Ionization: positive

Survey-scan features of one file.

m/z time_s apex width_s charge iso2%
453.049 314 3.1e1 5 - -
154.990 314 3.0e1 3 - -
747.312 319 4.3e1 3 1 -
237.106 319 3.4e1 5 - -
839.327 320 6.5e1 6 1 -
823.316 320 3.4e1 5 - -
102.013 321 5.2e1 23 - -
182.973 321 3.2e1 4 - -
502.162 324 6.1e1 5 1 -
578.177 325 3.0e1 5 - -
207.063 325 1.0e2 7 1 -
692.092 325 4.3e1 6 - -
1207.344 325 3.2e1 3 - -
631.136 325 3.0e1 4 1 -
541.183 326 4.5e1 4 - -
624.212 326 8.3e1 6 - -
615.154 326 4.1e1 3 - -
154.988 326 3.9e1 8 - -
595.188 327 5.0e1 3 - -
111.982 327 3.7e1 26 - -
559.137 327 4.8e1 4 - -
693.111 328 3.5e1 4 - -
595.179 329 3.6e1 2 - -
610.203 330 7.2e1 11 - -
154.984 334 4.5e1 3 - -
610.213 334 4.2e1 4 - -
154.991 336 3.7e1 6 - -
182.972 339 3.7e1 5 - -
154.984 339 4.9e1 6 - -
576.171 340 4.7e1 4 - -
207.153 342 3.5e1 7 - -
111.980 342 3.4e1 2 - -
593.172 343 4.7e1 7 - -
778.327 343 2.9e1 8 - -
603.270 343 7.0e1 8 - -
646.092 343 4.3e1 8 - -
207.062 344 1.1e2 8 - -
665.266 344 4.4e1 5 1 23
576.178 344 6.0e1 3 - -
647.103 344 4.8e1 6 - -
457.202 344 3.4e1 3 - -
809.310 344 3.1e1 7 1 -
592.169 345 1.0e2 7 - -
351.102 345 7.0e1 7 - -
186.955 346 8.0e1 55 - -
143.039 346 3.2e1 10 - -
309.222 346 5.2e1 10 - -
111.982 346 3.9e1 11 - -
665.273 347 4.8e1 3 - -
154.988 347 4.1e1 18 - -
891.273 353 3.5e1 8 - -
121.098 353 3.3e1 8 - -
434.069 354 1.1e2 8 - -
955.236 354 6.4e1 3 - -
766.136 354 5.8e1 5 - -
420.141 354 4.9e1 8 - -
170.096 354 4.9e1 3 - -
892.297 354 4.2e1 4 - -
449.076 354 4.1e1 5 - -
414.154 354 1.3e2 9 - -
252.107 354 1.3e2 10 1 15
766.125 354 6.2e1 8 - -
524.123 354 6.1e1 6 - -
502.071 354 5.6e1 9 1 -
536.036 354 5.3e1 8 - -
899.240 354 4.7e1 5 - -
380.151 354 4.3e1 6 - -
892.279 354 4.0e1 7 - -
423.118 354 3.9e1 9 - -
478.117 355 8.0e1 7 - -
186.129 355 4.3e1 7 - -
454.073 356 4.7e1 8 - -
1009.159 356 3.1e1 4 - -
516.062 357 5.7e1 6 - -
531.027 357 4.1e1 6 - -
170.099 357 3.1e1 3 - -
548.040 359 3.4e1 6 - -
355.110 361 3.5e1 6 - -
325.102 361 4.6e1 5 - -
369.113 364 7.2e1 7 - -
575.172 364 6.0e1 16 - -
102.011 364 4.3e1 24 - -
186.955 365 8.6e1 23 - -
154.988 367 4.3e1 12 - -
543.189 367 3.1e1 4 - -
543.203 367 4.4e1 8 - -
111.982 367 3.7e1 14 - -
102.013 369 4.9e1 14 - -
517.161 370 3.3e1 7 - -
207.060 372 3.3e1 10 - -
576.174 373 5.4e1 8 - -
575.165 376 1.3e2 15 - -
111.983 376 3.8e1 5 - -
154.984 377 4.9e1 9 1 -
543.201 380 1.1e2 11 1 9
191.142 381 3.4e1 7 - -
158.001 382 1.2e2 352 - -
143.037 382 3.2e1 6 - -
525.194 382 4.6e1 5 - -
596.113 383 2.9e1 4 - -
